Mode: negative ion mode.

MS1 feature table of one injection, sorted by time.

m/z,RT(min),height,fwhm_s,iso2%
137.010,0.07,3.5e1,6,-
116.930,0.10,2.8e1,12,-
173.868,0.10,1.5e1,5,-
134.989,0.11,1.2e1,3,-
217.861,0.14,1.1e1,4,-
146.941,0.18,1.5e1,4,-
137.008,0.19,4.8e1,26,-
103.916,0.20,1.0e1,2,-
116.927,0.28,2.9e1,8,-
146.938,0.30,1.7e1,4,-
190.927,0.41,1.7e1,6,-
173.873,0.41,1.3e1,7,-
102.950,0.46,2.5e1,2,-
146.940,0.46,1.7e1,9,-
134.987,0.49,1.2e1,12,-
183.013,0.53,1.5e1,6,-
116.927,0.54,2.4e1,20,-
173.872,0.54,1.5e1,3,-
102.949,0.55,3.0e1,12,-
160.894,0.59,1.1e1,4,-
183.021,0.63,1.5e1,5,-
146.939,0.66,1.5e1,5,-
145.931,0.70,2.2e1,2,-
1005.776,0.71,6.0e1,3,-
649.845,0.71,5.9e1,4,-
842.856,0.72,9.4e1,4,-
390.935,0.72,8.1e1,4,-
1087.793,0.72,7.9e1,4,-
961.829,0.72,5.9e1,3,-
419.889,0.72,4.3e1,3,-
1108.775,0.72,4.0e1,3,-
292.929,0.72,3.3e1,3,-
902.761,0.72,2.3e1,4,-
1218.752,0.73,9.0e1,3,-
1102.769,0.73,8.6e1,3,-
764.818,0.73,7.3e1,4,-
1203.777,0.73,7.0e1,3,-
1091.785,0.73,7.0e1,3,-
556.871,0.73,6.5e1,3,-
548.853,0.73,6.4e1,4,-
